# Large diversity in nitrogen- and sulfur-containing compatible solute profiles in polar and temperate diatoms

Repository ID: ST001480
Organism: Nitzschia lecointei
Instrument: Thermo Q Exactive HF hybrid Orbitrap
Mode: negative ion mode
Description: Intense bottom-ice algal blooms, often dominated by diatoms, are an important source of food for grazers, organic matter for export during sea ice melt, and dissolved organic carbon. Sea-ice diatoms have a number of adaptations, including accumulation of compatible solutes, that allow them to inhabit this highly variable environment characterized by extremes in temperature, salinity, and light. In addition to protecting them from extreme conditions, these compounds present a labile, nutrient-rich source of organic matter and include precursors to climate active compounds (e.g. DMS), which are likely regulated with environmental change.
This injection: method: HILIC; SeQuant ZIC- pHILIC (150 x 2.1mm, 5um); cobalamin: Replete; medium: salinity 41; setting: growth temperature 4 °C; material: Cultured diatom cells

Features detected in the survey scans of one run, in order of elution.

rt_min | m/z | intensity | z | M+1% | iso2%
21.33 | 133.984 | 2.7e5 | - | - | -
21.33 | 60.957 | 2.7e5 | - | - | -
21.33 | 171.012 | 1.4e5 | - | - | -
21.35 | 112.039 | 1.6e5 | - | - | -
21.35 | 230.967 | 1.0e5 | - | - | -
21.36 | 110.035 | 7.5e5 | - | - | -
21.36 | 65.997 | 7.1e5 | - | - | -
21.36 | 61.036 | 3.8e5 | - | - | -
21.36 | 76.987 | 3.5e5 | - | - | -
21.36 | 84.019 | 2.1e5 | - | - | -
21.36 | 94.004 | 2.0e5 | - | - | -
21.36 | 119.060 | 1.9e5 | - | - | -
21.36 | 96.056 | 1.9e5 | - | - | -
21.36 | 60.978 | 1.9e5 | - | - | -
21.36 | 61.006 | 1.8e5 | - | - | -
21.36 | 133.059 | 1.6e5 | - | - | -
21.36 | 129.030 | 1.6e5 | - | - | -
21.36 | 110.024 | 1.6e5 | - | - | -
21.36 | 153.030 | 1.0e5 | - | - | -
21.38 | 134.981 | 2.6e5 | - | - | -
21.38 | 101.060 | 1.1e5 | - | - | -
21.39 | 185.083 | 1.9e5 | - | - | -
21.39 | 200.094 | 1.7e5 | - | - | -
21.39 | 104.024 | 1.6e5 | - | - | -
21.39 | 60.974 | 1.4e5 | - | - | -
21.39 | 154.061 | 1.4e5 | - | - | -
21.39 | 210.078 | 1.1e5 | - | - | -
21.41 | 329.206 | 4.7e5 | - | - | -
21.41 | 116.927 | 3.2e5 | - | - | -
21.41 | 61.005 | 2.8e5 | - | - | -
21.41 | 60.980 | 2.5e5 | - | - | -
21.41 | 117.019 | 1.8e5 | - | - | -
21.42 | 80.916 | 1.1e5 | - | - | -
21.44 | 60.967 | 6.8e5 | - | - | -
21.44 | 61.017 | 4.7e5 | - | - | -
21.44 | 214.080 | 1.9e5 | - | - | -
21.44 | 114.935 | 8.9e4 | - | - | -
21.46 | 136.939 | 1.5e5 | - | - | -
21.46 | 96.969 | 1.4e5 | - | - | -
21.49 | 60.869 | 5.3e5 | - | - | -
21.49 | 166.054 | 1.4e5 | - | - | -
21.49 | 203.094 | 1.3e5 | - | - | -
21.49 | 114.055 | 8.5e4 | - | - | -
21.55 | 82.040 | 7.3e5 | - | - | -
21.55 | 112.039 | 4.6e5 | - | - | -
21.55 | 104.024 | 4.0e5 | - | - | -
21.55 | 144.029 | 2.7e5 | - | - | -
